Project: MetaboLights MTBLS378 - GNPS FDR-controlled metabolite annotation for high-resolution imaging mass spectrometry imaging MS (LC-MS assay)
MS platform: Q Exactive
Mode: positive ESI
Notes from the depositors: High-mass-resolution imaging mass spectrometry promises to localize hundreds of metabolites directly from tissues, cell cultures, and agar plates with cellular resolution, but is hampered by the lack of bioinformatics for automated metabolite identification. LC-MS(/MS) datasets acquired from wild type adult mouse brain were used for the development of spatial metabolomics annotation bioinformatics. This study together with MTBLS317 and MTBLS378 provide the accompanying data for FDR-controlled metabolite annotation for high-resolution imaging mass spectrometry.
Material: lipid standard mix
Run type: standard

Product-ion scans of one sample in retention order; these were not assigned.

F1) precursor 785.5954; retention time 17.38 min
peak_mz: 184.0736,185.0773,186.0776,233.0814,234.0843,251.0916,252.0955,261.0768,279.0864,280.0896,297.0972,298.1006,307.1542,335.1494,336.1535,353.1602,354.1633,409.2219,410.2273,465.2844,466.2879,484.3004
Relative intensity: 0.51,0.11,0.07,0.03,0.01,0.04,0.01,0.04,0.29,0.14,1.00,0.47,0.01,0.04,0.03,0.26,0.14,0.07,0.05,0.03,0.04,0.02

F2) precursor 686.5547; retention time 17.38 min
peak_mz: 57.0707,71.0864,86.0969,104.1077,169.0496,184.0735,185.0771,195.0661,197.0810,223.0598,239.0559,240.0586,241.0708,259.0819,264.2682,265.2722,297.1335,314.1308,315.1438,427.2682,503.5018,627.4943
Relative intensity: 0.01,0.03,0.02,0.03,0.02,1.00,0.15,0.01,0.06,0.03,0.02,0.02,0.73,0.03,0.01,0.01,0.34,0.01,0.22,0.03,0.03,0.03

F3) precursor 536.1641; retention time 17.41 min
peak_mz: 70.9200,149.0451,167.0556,184.0733,221.0845,223.0632,239.0956,281.0511,297.0822,299.0620,344.9764,359.0285,415.0371,503.1079,519.1385
Relative intensity: 0.06,0.08,0.13,0.02,0.03,0.05,0.07,0.15,0.03,1.00,0.02,0.11,0.32,0.22,0.04

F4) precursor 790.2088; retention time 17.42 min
peak_mz: 73.0478,91.0580,104.1078,149.0448,167.0555,184.0736,185.0772,186.0790,221.0843,232.1942,239.0955,270.1275,299.0622,344.0382,355.0690,359.0266,367.6656,415.0384,418.9947,460.9506,489.0576,534.9705,549.0242,552.9810,603.5292,604.5380,605.5432,608.9807,623.0415,683.1321,704.5705,711.5569,712.5665,723.7048
Relative intensity: 0.02,0.11,0.01,0.08,0.13,1.00,0.04,0.01,0.04,0.01,0.12,0.01,0.04,0.01,0.02,0.01,0.01,0.02,0.06,0.02,0.02,0.39,0.10,0.06,0.02,0.07,0.06,0.02,0.13,0.06,0.02,0.08,0.04,0.02

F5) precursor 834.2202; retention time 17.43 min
peak_mz: 73.0479,86.0971,91.0578,104.1080,149.0453,167.0556,184.0735,185.0771,221.0846,223.0638,225.0435,239.0950,299.0616,355.0705,359.0286,400.9859,415.0374,418.9949,460.9507,475.0038,478.9627,489.0566,493.0168,534.9690,549.0239,552.9792,623.0411,637.0940,711.1143
Relative intensity: 0.02,0.01,0.07,0.01,0.07,0.15,1.00,0.06,0.09,0.30,0.05,0.26,0.09,0.10,0.03,0.01,0.12,0.09,0.09,0.10,0.03,0.10,0.01,0.16,0.18,0.01,0.15,0.07,0.05

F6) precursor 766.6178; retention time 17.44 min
peak_mz: 67.0553,81.0709,86.0971,93.0702,95.0863,107.0860,109.1018,121.1018,123.1174,135.1171,139.8195,153.1277,173.1180,184.0735,185.0763,227.1276,261.2226,263.2373,277.2170,314.3600,335.2575,337.2743,351.2549,392.4551,444.7239,491.3745,531.4069,597.4891,615.5012,625.5115,674.4473,723.6256
Relative intensity: 0.02,0.06,0.02,0.01,0.03,0.02,0.03,0.02,0.02,0.02,0.01,0.02,0.04,1.00,0.03,0.02,0.03,0.02,0.08,0.02,0.10,0.35,0.03,0.02,0.02,0.51,0.02,0.03,0.11,0.13,0.02,0.02

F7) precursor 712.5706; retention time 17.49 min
peak_mz: 67.8933,71.0862,100.9162,116.9847,177.0550,184.0734,221.0444,239.0551,257.0658,295.1174,313.1283,337.2009,351.1804,368.6793,369.1905,393.2636,425.2533,537.3776,712.5704
Relative intensity: 0.02,0.07,0.02,0.02,0.02,0.39,0.24,1.00,0.45,0.23,0.64,0.39,0.09,0.02,0.14,0.09,0.49,0.13,0.15

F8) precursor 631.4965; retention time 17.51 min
peak_mz: 184.0733,474.3149,530.3757,573.4457,586.4383,631.4916
Relative intensity: 0.12,0.07,0.41,0.01,1.00,0.01

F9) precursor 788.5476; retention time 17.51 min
peak_mz: 67.0547,71.0097,86.0970,128.1190,184.0735,185.0775,212.1053,213.1090,264.1993,290.2564,314.1825,379.1045,392.3159,603.5350,605.5415,649.5196,672.9742,712.5616,719.7085,723.6703,746.9092
Relative intensity: 0.01,0.14,0.01,0.01,1.00,0.06,0.06,0.01,0.01,0.01,0.01,0.01,0.01,0.02,0.05,0.24,0.01,0.07,0.01,0.01,0.01

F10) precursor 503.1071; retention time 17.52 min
peak_mz: 73.0478,91.0579,149.0450,167.0556,221.0844,239.0951,264.2686,281.0511,299.0620,326.9638,341.0178,344.9767,359.0287,415.0370,433.0471,503.1077
Relative intensity: 0.02,0.06,0.21,0.35,0.06,0.13,0.02,0.15,1.00,0.01,0.02,0.10,0.19,0.50,0.01,0.10

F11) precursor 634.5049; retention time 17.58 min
peak_mz: 70.9304,184.0737,298.1267,392.2455,410.2528,522.3798,634.5059
Relative intensity: 0.35,0.35,0.04,0.02,0.19,0.68,1.00

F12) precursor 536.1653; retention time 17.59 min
peak_mz: 91.0580,149.0451,167.0557,221.0843,223.0639,239.0952,281.0511,297.0820,299.0620,341.0185,344.9772,359.0287,415.0369,433.0452,503.1082,519.1398,536.1638
Relative intensity: 0.02,0.08,0.15,0.03,0.05,0.07,0.14,0.03,1.00,0.01,0.02,0.11,0.32,0.01,0.23,0.04,0.01

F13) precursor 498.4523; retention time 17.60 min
peak_mz: 71.9906,71.9946,102.0933,104.1074,105.1112,173.1260,184.0735,185.0773,186.0790,239.1649,249.0094,275.9469,480.3382
Relative intensity: 0.29,0.17,0.07,0.90,0.36,0.08,1.00,0.17,0.16,0.49,0.09,0.08,0.20

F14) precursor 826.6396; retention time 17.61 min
peak_mz: 71.0863,86.0974,104.1077,147.1500,184.0735,185.0776,235.0977,255.8642,261.0764,263.0919,264.0962,279.0867,280.0905,307.0815,308.0671,308.0862,325.0919,326.0958,368.2031,406.4791,438.2251,480.3326,498.3432,610.4664,612.3522,688.7230,741.5891
Relative intensity: 0.02,0.02,0.04,0.02,1.00,0.06,0.01,0.01,0.02,0.10,0.02,0.09,0.04,0.49,0.34,0.10,0.70,0.32,0.01,0.01,0.01,0.04,0.01,0.05,0.01,0.01,0.01

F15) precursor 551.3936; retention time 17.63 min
peak_mz: 57.0708,71.0864,153.0548,163.0755,181.0497,191.0704,207.0655,209.0811,225.0762,235.0603,253.0708,264.2690,271.0811,309.1334,313.1281,327.1440,390.3723,408.3852,488.3529
Relative intensity: 0.05,0.08,0.04,0.12,0.49,0.05,0.08,0.36,0.03,0.15,1.00,0.02,0.02,0.08,0.01,0.01,0.01,0.01,0.03

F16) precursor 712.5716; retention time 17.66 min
peak_mz: 57.0709,71.0864,93.0917,181.0495,184.0736,209.0815,235.0618,239.0552,253.0708,257.0660,271.0808,295.1175,306.1853,309.1332,309.2061,313.1283,327.1443,337.2015,351.1809,369.1923,383.2096,393.2632,617.3293,712.5696
Relative intensity: 0.02,0.06,0.01,0.11,0.31,0.08,0.02,0.74,1.00,0.02,0.11,0.17,0.01,0.21,0.01,0.12,0.18,0.36,0.02,0.02,0.02,0.05,0.01,0.04

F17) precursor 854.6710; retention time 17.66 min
peak_mz: 71.0862,86.0972,104.1073,184.0735,185.0773,235.0966,263.0915,279.0866,307.0814,325.0920,343.1028,437.2161,455.2273
Relative intensity: 0.02,0.02,0.02,0.75,0.05,0.02,0.09,0.07,0.55,1.00,0.02,0.03,0.03

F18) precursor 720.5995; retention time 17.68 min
peak_mz: 184.0736,185.0771,186.0780,605.5435
Relative intensity: 1.00,0.15,0.10,0.06

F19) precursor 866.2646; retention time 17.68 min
peak_mz: 86.0971,91.0582,167.0563,184.0736,185.0773,221.0853,223.0655,237.0796,238.0803,239.0779,239.0961,240.0970,264.0404,297.0825,299.0612,300.0623,301.0596,355.0704,356.0703,357.0685,359.0288,360.0290,361.0264,371.1016,372.1022,373.1026,375.0790,415.0388,417.0361,429.0893,430.0907,431.0872,445.1189,446.1219,447.1194,725.5583
Relative intensity: 0.03,0.04,0.04,1.00,0.10,0.03,0.05,0.31,0.09,0.07,0.05,0.02,0.03,0.04,0.18,0.08,0.08,0.56,0.26,0.37,0.13,0.07,0.10,0.20,0.12,0.15,0.02,0.03,0.02,0.15,0.12,0.18,0.05,0.02,0.05,0.02

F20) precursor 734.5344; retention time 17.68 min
peak_mz: 74.0815,86.0972,173.1331,175.1484,184.0735,187.1495,207.8819,255.2112,257.2267,327.2323,329.2478,379.7681,433.3003,468.4749,554.5273,577.5120,605.5450,652.2975,723.7265
Relative intensity: 0.02,0.03,0.11,0.15,0.68,0.02,0.02,0.14,1.00,0.29,0.31,0.02,0.02,0.02,0.02,0.02,0.14,0.02,0.03

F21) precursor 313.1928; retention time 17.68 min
peak_mz: 50.0785,70.9175,70.9219,159.0209,213.8161,215.0835,271.1457,271.2275,300.2178
Relative intensity: 0.04,0.25,0.47,0.09,0.05,1.00,0.07,0.28,0.05

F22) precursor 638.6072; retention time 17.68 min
peak_mz: 58.9319,65.9601,123.1415,167.0561,184.0734,223.0652,233.9816,239.0950,281.0527,283.2633,283.2916,297.0847,297.7152,299.0625,311.2945,355.0695,387.1867,415.0399,503.1081,581.2414,582.2477,638.6090
Relative intensity: 0.01,0.01,0.01,0.02,0.19,0.06,0.01,0.03,0.02,0.33,0.02,0.02,0.01,0.22,0.29,0.02,0.01,0.07,0.07,0.02,0.15,1.00

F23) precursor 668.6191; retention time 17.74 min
peak_mz: 144.9635,167.0562,184.0739,220.8341,228.0045,239.0551,239.0956,250.7233,283.2632,283.2913,285.8885,311.2949,313.0947,318.7331,384.4377,445.9652,495.2623,605.3815,647.4538,668.6191
Relative intensity: 0.02,0.03,0.22,0.02,0.02,0.03,0.02,0.02,0.53,0.03,0.02,0.45,0.02,0.02,0.02,0.02,0.02,0.02,0.02,1.00

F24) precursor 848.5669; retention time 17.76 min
peak_mz: 86.0971,104.1075,184.0736,185.0770,305.1017,323.1126,731.4627
Relative intensity: 0.01,0.01,1.00,0.11,0.04,0.14,0.02

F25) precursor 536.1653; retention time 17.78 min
peak_mz: 91.0580,149.0450,167.0557,184.0737,221.0852,223.0640,239.0950,280.2635,281.0514,297.0834,299.0621,344.9771,359.0284,415.0370,503.1088,519.1401
Relative intensity: 0.02,0.07,0.13,0.01,0.02,0.05,0.06,0.03,0.15,0.03,1.00,0.02,0.11,0.28,0.21,0.04

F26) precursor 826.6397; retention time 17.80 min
peak_mz: 71.0863,104.1073,126.1030,127.0731,184.0736,185.0773,235.0969,236.1004,261.0763,263.0914,264.0949,279.0868,280.0900,289.0714,307.0815,308.0638,308.0867,325.0920,326.0952,343.1043,438.2220,456.2309,729.2727
Relative intensity: 0.03,0.01,0.03,0.01,0.51,0.03,0.04,0.01,0.03,0.16,0.05,0.10,0.05,0.03,0.64,0.15,0.22,1.00,0.50,0.01,0.02,0.01,0.01

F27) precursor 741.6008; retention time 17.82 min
peak_mz: 58.0663,60.0816,60.9197,86.0973,104.1075,184.0736,185.0773,239.0972,239.2903,264.2693,299.0617,512.5206,531.4138,572.4837,682.5161,713.5982,741.6028
Relative intensity: 0.01,0.01,0.01,0.04,0.31,0.50,0.01,0.01,0.01,0.02,0.01,0.01,0.01,0.01,0.01,0.01,1.00

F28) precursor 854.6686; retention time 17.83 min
peak_mz: 71.0865,184.0735,185.0772,235.0969,261.0752,263.0921,279.0864,297.0976,307.0514,307.0814,325.0920,343.1033,437.2166,455.2293
Relative intensity: 0.02,0.56,0.01,0.02,0.01,0.07,0.05,0.03,0.01,0.50,1.00,0.04,0.04,0.04

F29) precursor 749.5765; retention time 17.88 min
peak_mz: 64.8856,142.9183,152.9949,184.0736,185.0773,186.0783,266.2560,344.8625,364.2628,365.2644,385.2745,386.2777,476.0688,604.5391,605.5427,606.5450,717.5153,723.6879,749.5760
Relative intensity: 0.02,0.02,0.02,0.95,0.12,0.04,0.02,0.02,0.11,0.08,0.23,0.39,0.03,0.21,0.21,1.00,0.02,0.03,0.05

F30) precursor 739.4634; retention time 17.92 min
peak_mz: 57.9373,136.9401,184.0735,185.0770,215.9167,412.1065,457.2025,475.2137,603.5361,618.6285,641.4935,647.9251,680.4969,723.7655,739.4663
Relative intensity: 0.02,0.26,1.00,0.04,0.03,0.03,0.19,0.90,0.04,0.03,0.05,0.03,0.06,0.04,0.32

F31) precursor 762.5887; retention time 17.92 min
peak_mz: 60.0817,62.0610,70.9578,184.0736,185.0777,265.2543,339.2911,577.5195,601.5211,603.5341,604.5376,605.5449,619.5291,723.5857,744.4421,762.5892
Relative intensity: 0.12,0.13,0.01,1.00,0.02,0.02,0.03,0.11,0.10,0.36,0.06,0.07,0.14,0.02,0.02,0.77

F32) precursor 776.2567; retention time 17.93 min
peak_mz: 58.0661,74.0973,76.0765,149.0452,167.0555,184.0736,221.0846,222.0865,223.0638,224.0640,225.0622,239.0950,240.0962,241.0922,299.0621,300.0635,301.0593,355.0703,356.0706,357.0681,359.0289,361.0267,415.0369,416.0372,417.0360,429.0901,431.0872,489.0541,491.0535,505.1057,519.1584,536.9698,579.1269,603.5359,604.5380,605.5419
Relative intensity: 0.18,0.05,1.00,0.08,0.15,0.56,0.13,0.05,0.42,0.12,0.11,0.40,0.12,0.10,0.17,0.08,0.08,0.13,0.08,0.10,0.07,0.05,0.09,0.08,0.14,0.05,0.06,0.05,0.11,0.05,0.05,0.10,0.07,0.16,0.28,0.36

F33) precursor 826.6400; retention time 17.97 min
peak_mz: 71.0864,184.0735,185.0764,235.0965,236.1000,261.0755,263.0917,264.0951,279.0872,280.0910,289.0717,297.0977,307.0815,308.0840,325.0920,326.0955,343.1042,381.1540,382.1568,437.2161,438.2201
Relative intensity: 0.05,0.35,0.02,0.03,0.02,0.03,0.12,0.05,0.10,0.04,0.02,0.02,0.67,0.26,1.00,0.50,0.02,0.05,0.04,0.02,0.03

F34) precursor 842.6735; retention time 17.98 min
peak_mz: 61.9816,71.0467,71.0500,71.0863,86.0972,184.0735,185.0771,249.0764,267.0867,277.0761,285.0961,295.0808,295.1072,299.0742,313.0920,331.1035,369.1546,369.2286,443.2297,486.1832,550.5592,723.6280,723.7438
Relative intensity: 0.01,0.02,0.16,0.05,0.01,1.00,0.05,0.01,0.02,0.01,0.02,0.17,0.01,0.01,0.47,0.05,0.05,0.02,0.03,0.02,0.01,0.02,0.02

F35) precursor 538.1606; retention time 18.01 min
peak_mz: 70.9230,70.9275,149.0454,151.0417,167.0562,184.0733,239.0941,264.2688,281.0521,282.0542,299.0614,300.0628,301.0595,361.0264,417.0356,505.1073,521.1353
Relative intensity: 0.29,0.24,0.08,0.04,0.19,0.59,0.09,0.31,0.08,0.06,0.72,0.43,1.00,0.15,0.54,0.68,0.05

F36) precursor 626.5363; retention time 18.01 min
peak_mz: 184.0737,187.9280,264.2686,265.1831,293.1746,311.1862,321.2414,367.2481,432.4128
Relative intensity: 0.28,0.04,0.31,0.04,1.00,0.24,0.30,0.17,0.04

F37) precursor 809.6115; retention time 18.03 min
peak_mz: 57.0710,71.0864,184.0735,185.0769,217.0861,233.0814,235.0963,261.0751,263.0917,279.0867,289.0704,297.0975,307.0814,325.0920,335.1508,343.1027,381.1089,381.1545,437.2162
Relative intensity: 0.01,0.04,0.32,0.03,0.02,0.02,0.07,0.06,0.23,0.21,0.05,0.03,1.00,0.98,0.05,0.03,0.01,0.23,0.03

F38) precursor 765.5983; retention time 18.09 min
peak_mz: 71.0342,86.0973,163.8733,184.0735,185.0770,186.0778,187.0817,188.0833,216.9214,379.8192,603.3638,765.5950
Relative intensity: 0.14,0.01,0.01,1.00,0.34,0.45,0.14,0.05,0.01,0.01,0.02,0.15

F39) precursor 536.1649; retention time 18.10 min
peak_mz: 91.0584,149.0448,167.0556,221.0851,223.0647,239.0954,280.2643,281.0512,283.0314,297.0840,299.0619,344.9771,359.0280,415.0370,503.1086,518.4963,519.1404,536.1662
Relative intensity: 0.01,0.09,0.12,0.03,0.04,0.07,0.01,0.14,0.01,0.03,1.00,0.01,0.11,0.32,0.25,0.01,0.04,0.02

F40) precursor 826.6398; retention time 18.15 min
peak_mz: 71.0865,184.0737,235.0965,236.0998,261.0774,263.0919,264.0962,265.0715,279.0860,280.0892,289.0722,307.0815,308.0877,325.0920,326.0954,326.1340,335.1496,336.1523,381.1545,382.1584,382.2088,437.2204,438.2216
Relative intensity: 0.04,0.13,0.04,0.01,0.04,0.12,0.05,0.01,0.12,0.05,0.01,0.72,0.31,1.00,0.50,0.02,0.03,0.03,0.73,0.49,0.01,0.04,0.06
